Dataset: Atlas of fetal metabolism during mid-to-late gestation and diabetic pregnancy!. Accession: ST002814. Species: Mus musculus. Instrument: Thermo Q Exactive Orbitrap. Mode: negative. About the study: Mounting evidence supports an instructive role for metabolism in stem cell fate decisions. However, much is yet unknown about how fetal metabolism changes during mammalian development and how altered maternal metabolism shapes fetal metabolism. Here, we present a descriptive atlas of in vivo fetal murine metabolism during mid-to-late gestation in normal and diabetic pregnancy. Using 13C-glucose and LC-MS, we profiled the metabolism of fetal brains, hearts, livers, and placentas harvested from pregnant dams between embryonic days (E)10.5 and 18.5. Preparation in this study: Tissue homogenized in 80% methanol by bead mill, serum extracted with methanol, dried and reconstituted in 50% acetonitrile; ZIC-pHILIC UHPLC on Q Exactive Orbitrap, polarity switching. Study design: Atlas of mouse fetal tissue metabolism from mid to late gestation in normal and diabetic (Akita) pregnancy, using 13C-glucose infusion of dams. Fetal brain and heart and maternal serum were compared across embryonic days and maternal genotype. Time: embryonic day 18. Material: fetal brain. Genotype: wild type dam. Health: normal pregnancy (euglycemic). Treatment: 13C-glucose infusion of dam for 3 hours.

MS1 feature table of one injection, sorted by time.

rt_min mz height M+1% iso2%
7.42 596.0834 9.5e4 - -
7.42 174.9884 9.4e4 - -
7.42 149.9854 9.2e4 - -
7.42 292.0579 8.9e4 - -
7.42 300.1762 7.9e4 - -
7.42 299.9009 6.2e4 - -
7.42 374.0524 6.1e4 - -
7.42 286.9773 4.4e4 - -
7.47 550.0669 1.8e5 - -
7.47 175.0382 1.8e5 - -
7.47 123.9834 1.7e5 - -
7.47 113.0229 1.6e5 - -
7.47 793.1704 1.4e5 - -
7.47 238.0196 1.2e5 - -
7.47 382.0619 1.2e5 - -
7.47 145.0844 9.3e4 - -
7.47 125.0341 8.5e4 - -
7.47 130.0133 8.0e4 - -
7.47 304.0784 5.5e4 - -
7.47 126.0165 5.2e4 - -
7.52 522.0865 1.6e5 - -
7.52 278.9978 1.2e5 - -
7.52 167.0424 9.9e4 - -
7.52 201.0199 9.8e4 - -
7.52 150.0773 8.3e4 - -
7.52 681.1368 7.8e4 - -
7.52 85.9990 7.6e4 - -
7.52 838.1322 5.9e4 - -
7.52 163.0598 4.6e4 - -
7.57 113.0342 1.8e5 - -
7.57 766.1059 1.4e5 - -
7.57 365.1344 1.2e5 - -
7.57 121.0394 1.2e5 - -
7.57 129.0373 1.1e5 - -
7.57 145.0806 1.0e5 - -
7.57 73.5678 9.9e4 - -
7.57 254.6971 8.5e4 - -
7.57 322.0206 8.3e4 - -
7.57 145.0354 5.2e4 - -
7.57 249.0542 5.2e4 - -
7.57 349.0647 5.1e4 - -
7.57 384.0494 4.0e4 - -
7.57 111.0186 3.6e4 - -
7.62 145.0415 1.4e5 - -
7.62 378.0716 1.1e5 - -
7.62 145.0494 9.8e4 - -
7.62 175.0605 8.4e4 - -
7.62 83.0124 8.1e4 - -
7.62 350.8854 8.0e4 - -
7.62 302.0988 7.3e4 - -
7.62 341.0506 7.1e4 - -
7.62 321.1295 5.6e4 - -
7.62 521.0319 5.2e4 - -
7.62 87.7643 3.4e4 - -
7.68 218.0661 1.1e5 - -
7.68 130.0406 1.1e5 - -
7.68 471.1038 8.9e4 - -
7.68 350.9872 6.6e4 - -
7.68 219.0693 4.9e4 - -
7.68 173.9553 4.6e4 - -
7.68 265.0195 4.5e4 - -
7.68 173.9917 4.4e4 - -
7.68 276.1096 4.1e4 - -
7.68 411.0740 3.7e4 - -
7.73 264.1084 1.4e5 - -
7.73 556.1041 1.3e5 - -
7.73 444.1710 1.2e5 - -
7.73 175.0584 1.2e5 - -
7.73 253.0014 1.2e5 - -
7.73 305.9370 1.0e5 - -
7.73 339.0842 8.0e4 - -
7.73 437.0188 6.4e4 - -
7.73 130.0860 5.0e4 - -
7.78 305.9295 1.2e5 - -
7.78 393.0474 1.1e5 - -
7.78 453.0725 7.4e4 - -
7.78 135.5394 6.6e4 - -
7.78 174.0767 5.7e4 - -
7.78 391.0315 3.6e4 - -
7.83 613.1590 1.8e5 - -
7.83 272.0885 1.5e5 - -
7.83 481.0996 1.5e5 - -
7.83 614.1566 1.4e5 - -
7.83 353.0720 1.4e5 - -
7.83 328.0577 1.1e5 - -
7.83 148.0317 1.1e5 - -
7.83 225.0985 9.6e4 - -
7.83 271.0600 9.2e4 - -
7.83 165.0576 8.1e4 - -
7.83 278.0333 6.5e4 - -
7.83 99.0437 6.3e4 - -
7.83 263.0087 6.2e4 - -
7.83 191.0656 5.9e4 - -
7.83 328.1273 5.9e4 - -
7.83 76.5191 5.8e4 - -
7.83 129.5394 5.6e4 - -
7.83 293.0420 5.5e4 - -
7.83 498.1020 5.4e4 - -
7.83 289.0697 5.3e4 - -
7.83 153.5314 4.5e4 - -
7.83 236.0041 4.5e4 - -
7.83 143.0448 4.0e4 - -
7.83 380.0825 3.7e4 - -
7.83 84.0441 3.1e4 - -
7.88 307.1140 1.6e5 - -
7.88 320.0612 1.4e5 - -
7.88 183.0288 1.2e5 - -
7.88 429.1033 1.0e5 - -
7.88 306.0135 1.0e5 - -
7.88 704.1972 7.6e4 - -
7.88 146.0340 7.0e4 - -
7.88 166.0166 6.8e4 - -
7.88 358.0903 6.6e4 - -
7.88 148.0443 6.3e4 - -
7.88 406.0748 6.3e4 - -
7.88 213.9622 6.2e4 - -
7.88 172.9570 5.5e4 - -
7.88 112.9596 5.1e4 - -
7.88 236.0298 4.9e4 - -
7.88 96.9561 4.5e4 - -
7.93 146.0365 1.3e5 - -
7.93 96.9935 1.2e5 - -
7.93 146.0198 1.1e5 - -
7.93 96.9779 1.1e5 - -
7.93 105.0647 9.4e4 - -
7.93 244.0144 7.9e4 - -
7.93 204.0505 5.8e4 - -
7.93 244.0211 5.5e4 - -
7.93 102.0658 3.9e4 - -
7.93 637.1917 3.6e4 - -
7.93 102.0267 3.3e4 - -
7.93 186.1130 2.7e4 - -
7.98 361.1009 1.6e5 38 -
7.98 147.0951 1.5e5 - -
7.98 244.1003 1.4e5 - -
7.98 244.1595 1.4e5 - -
7.98 148.0991 1.3e5 - -
7.98 293.0986 1.0e5 - -
7.98 147.0019 1.0e5 - -
7.98 135.0382 9.9e4 - -
7.98 146.0309 8.9e4 - -
7.98 544.1665 7.1e4 - -
7.98 295.1049 5.9e4 - -
7.98 727.2322 5.6e4 - -
7.98 258.0379 5.4e4 - -
7.98 363.1077 5.2e4 - -
7.98 180.9511 5.2e4 - -
7.98 242.0790 4.2e4 - -
7.98 182.1226 3.8e4 - -
8.03 168.0269 1.9e5 - -
8.03 154.0259 1.7e5 - -
8.03 228.0633 1.7e5 - -
8.03 95.9604 1.6e5 - -
8.03 659.2292 1.3e5 62 -
8.03 365.1237 1.3e5 - -
8.03 294.0505 1.3e5 - -
8.03 661.2363 1.1e5 - -
8.03 476.1636 1.1e5 - -
8.03 98.9724 8.4e4 - -
8.03 477.1673 8.3e4 - -
8.03 478.1707 8.3e4 49 -
8.03 226.0477 7.7e4 - -
8.03 214.0151 7.6e4 - -
8.03 169.0299 6.5e4 - -
8.03 315.0802 6.4e4 - -
8.03 245.0557 6.1e4 - -
8.03 316.0834 5.8e4 - -
8.03 423.0294 5.7e4 - -
8.03 247.0928 5.6e4 - -
8.03 170.0331 5.5e4 - -
8.03 695.2422 5.4e4 - -
8.03 317.0870 5.3e4 - -
8.03 548.1889 5.2e4 - -
8.03 149.0485 4.8e4 - -
8.03 184.9329 4.3e4 - -
8.03 357.1331 3.6e4 - -
8.03 250.0926 3.3e4 - -
8.08 96.9584 1.4e5 - -
8.08 147.0686 1.4e5 - -
8.08 96.9787 1.4e5 - -
8.08 182.9363 1.2e5 - -
8.08 148.0723 1.0e5 - -
8.08 441.1035 6.3e4 - -
8.08 357.1537 6.1e4 - -
8.08 96.9709 5.9e4 - -
8.08 182.0313 4.2e4 - -
8.08 512.1762 3.3e4 - -
8.08 93.0163 3.3e4 - -
8.08 130.0334 3.1e4 - -
8.08 138.9789 2.5e4 - -
8.13 343.0901 1.3e5 - -
8.13 132.0684 1.2e5 - -
8.13 96.9423 1.1e5 - -
8.13 243.9547 1.0e5 - -
8.13 166.0281 9.3e4 - -
8.13 146.9992 9.2e4 - -
8.13 146.0216 7.9e4 - -
8.13 148.0026 7.1e4 - -
8.13 687.2242 6.0e4 - -
8.13 389.0957 5.9e4 - -
8.13 504.1589 5.8e4 - -
8.13 382.0995 5.5e4 - -
8.13 136.0414 4.7e4 - -
8.13 482.1202 4.2e4 - -
8.13 185.0270 4.1e4 - -
8.13 105.0543 2.8e4 - -
8.13 266.0407 2.7e4 - -
8.13 224.0820 2.3e4 - -
8.18 334.1247 1.8e5 - -
8.18 131.9881 1.4e5 - -
8.18 71.0123 1.1e5 - -
8.18 132.0234 9.4e4 - -
8.18 132.0332 9.1e4 - -
8.18 116.0452 8.5e4 - -
8.18 182.9543 8.3e4 - -
8.18 572.1615 6.3e4 - -
8.18 179.0563 6.1e4 - -
8.18 343.0753 6.1e4 - -
8.18 397.1284 6.1e4 - -
8.18 267.0717 6.0e4 - -
8.18 664.1889 5.5e4 - -
8.24 272.0535 1.7e5 - -
8.24 532.1533 1.5e5 - -
8.24 132.0114 1.5e5 - -
8.24 371.0698 1.5e5 - -
8.24 182.9881 1.0e5 - -
8.24 182.9338 8.3e4 - -
8.24 301.0646 4.9e4 - -
8.24 184.9877 4.2e4 - -
8.24 132.0083 3.9e4 - -
8.24 283.0973 3.8e4 - -
8.24 217.0821 3.4e4 - -
8.24 130.0656 3.1e4 - -
8.24 90.0264 2.8e4 - -
8.24 302.0680 2.7e4 - -
8.24 247.0385 2.5e4 - -
8.24 324.0566 2.4e4 - -
8.29 329.0595 1.4e5 - -
8.29 196.0213 1.0e5 - -
8.29 159.0287 5.3e4 - -
8.29 318.0589 4.5e4 - -
8.29 385.1277 4.0e4 - -
8.29 304.0773 3.2e4 - -
8.29 94.9915 3.2e4 - -
8.34 131.9890 1.6e5 - -
8.34 154.0109 1.1e5 - -
8.34 132.0467 1.0e5 - -
8.34 287.0491 9.3e4 - -
8.34 182.9711 7.5e4 - -
8.34 368.0353 5.7e4 - -
8.34 190.9890 5.0e4 - -
8.34 236.0767 4.1e4 - -
8.34 343.1172 2.8e4 - -
8.34 243.0978 2.8e4 - -
8.34 293.1754 2.4e4 - -
8.39 349.0637 1.6e5 - -
8.39 478.0888 9.1e4 27 -
8.39 307.0535 8.5e4 - -
8.39 354.0716 8.2e4 - -
8.39 341.1080 7.9e4 - -
8.39 558.0625 7.8e4 - -
8.39 326.0250 7.3e4 - -
8.39 193.0225 5.5e4 - -
8.39 162.0395 5.5e4 - -
8.39 194.0114 5.4e4 - -
8.39 206.0119 4.5e4 - -
8.39 162.0218 4.2e4 - -
8.39 191.0095 4.2e4 - -
8.39 296.0203 3.7e4 - -
8.39 549.0991 3.4e4 - -
8.39 191.0266 3.3e4 - -
8.39 155.0144 2.7e4 - -
8.39 246.9608 2.2e4 - -
8.44 429.0568 1.7e5 - -
8.44 346.0302 1.0e5 - -
8.44 248.9831 9.4e4 - -
8.44 274.1040 8.9e4 - -
8.44 192.9871 8.8e4 - -
8.44 182.9546 8.1e4 - -
8.44 171.0652 6.1e4 - -
8.44 171.0303 4.1e4 - -
8.44 409.0421 3.9e4 - -
8.44 260.0229 3.6e4 - -
8.44 445.0504 3.0e4 - -
8.44 212.9619 2.0e4 - -
8.50 119.0243 1.8e5 - -
8.50 366.0426 1.3e5 - -
8.50 224.0225 1.2e5 27 -
8.50 495.0409 1.1e5 - -
8.50 598.0346 1.0e5 - -
8.50 367.0513 7.6e4 - -
8.50 203.0662 6.5e4 - -
8.50 385.0624 5.0e4 - -
8.50 147.0082 4.9e4 - -
8.50 190.9491 4.6e4 - -
8.50 427.0522 4.3e4 - -
8.50 191.0477 4.1e4 - -
8.50 94.9915 4.0e4 - -
8.50 191.0277 3.6e4 - -
8.50 191.0893 3.3e4 - -
8.50 355.0511 3.0e4 - -
8.50 372.9701 2.9e4 - -
8.50 130.9972 2.7e4 - -
8.50 337.0408 2.6e4 - -
8.50 385.0510 2.3e4 - -
8.50 164.9539 1.8e4 - -
8.50 103.0136 1.5e4 - -
8.55 515.0542 1.2e5 - -
8.55 533.0649 9.2e4 - -
8.55 362.0312 8.9e4 - -
8.55 229.0823 8.5e4 - -
8.55 150.9931 6.3e4 - -
8.55 659.0389 5.7e4 - -
8.55 390.9807 5.6e4 - -
8.55 313.0035 5.6e4 - -
8.55 190.9908 4.4e4 - -
8.55 144.0051 3.8e4 - -
8.55 733.1056 3.6e4 - -
8.55 294.9928 3.6e4 - -
8.55 344.0384 3.5e4 - -
8.55 134.9598 2.7e4 - -
8.55 147.0338 2.7e4 - -
8.55 393.0940 2.6e4 - -
8.55 128.9794 2.5e4 - -
8.55 129.0339 2.0e4 - -
8.55 312.0072 2.0e4 - -
8.55 166.0429 1.8e4 - -
8.55 209.0629 1.7e4 - -
8.55 129.0573 1.4e4 - -
8.60 192.0169 1.9e5 - -
8.60 611.0893 1.8e5 - -
8.60 316.0336 1.7e5 - -
8.60 853.0504 1.6e5 - -
8.60 258.0379 1.5e5 - -
8.60 503.9985 1.2e5 - -
8.60 628.0554 1.2e5 - -
8.60 171.0400 1.0e5 - -
8.60 182.9911 9.8e4 - -
8.60 232.0096 9.4e4 - -
8.60 290.9671 9.0e4 - -
8.60 447.9899 8.6e4 - -
8.60 430.0348 8.0e4 - -
8.60 319.0428 7.2e4 - -
8.60 431.0375 5.8e4 - -
8.60 817.1091 5.5e4 - -
8.60 120.9795 5.5e4 - -
8.60 426.2601 5.1e4 - -
8.60 147.0225 4.9e4 - -
8.60 147.0770 4.9e4 - -
8.60 166.0133 4.8e4 - -
8.60 158.9238 3.3e4 - -
8.60 616.1482 3.0e4 - -
8.60 605.6807 3.0e4 - -
8.60 382.9948 2.9e4 - -
8.60 111.0185 2.8e4 - -
8.60 91.0386 2.4e4 - -
8.60 106.5058 2.4e4 - -
8.60 220.1461 1.8e4 - -
8.60 114.9567 1.8e4 - -
8.60 213.0774 1.6e4 - -
8.66 73.0281 1.4e5 - -
8.66 115.0490 1.2e5 - -
8.66 150.0386 1.1e5 - -
8.66 212.5064 7.0e4 - -
8.66 425.7899 5.9e4 - -
8.66 360.0154 5.7e4 - -
8.66 131.0247 4.8e4 - -
8.66 317.0272 4.8e4 - -
8.66 400.0548 4.7e4 - -
8.66 339.0563 4.3e4 - -
8.66 251.0031 3.8e4 - -
8.66 151.0420 3.6e4 - -
8.66 182.9294 3.6e4 - -
8.66 274.0409 3.5e4 - -
8.66 328.9803 2.7e4 - -
8.66 94.9548 2.4e4 - -
8.66 364.9841 2.3e4 - -
8.66 100.0107 2.1e4 - -
8.71 243.0268 1.7e5 - -
8.71 567.0399 1.4e5 17 -
8.71 193.0270 1.2e5 - -
8.71 351.0468 1.0e5 - -
8.71 146.9817 8.5e4 - -
8.71 147.0099 7.5e4 - -
8.71 589.0234 7.4e4 - -
8.71 116.9846 6.5e4 - -
8.71 464.0466 5.6e4 - -
8.71 147.0347 5.3e4 - -
8.71 730.0403 4.3e4 - -
8.71 202.0712 3.8e4 - -
8.71 275.0444 3.1e4 - -
8.71 192.0126 2.8e4 - -
8.71 94.9692 2.3e4 - -
8.71 166.0651 1.6e4 - -
8.71 91.0298 1.5e4 - -
8.76 398.1295 1.4e5 - -
8.76 708.0589 1.3e5 - -
8.76 140.0305 9.9e4 - -
8.76 849.0785 9.0e4 - -
8.76 492.0656 6.3e4 - -
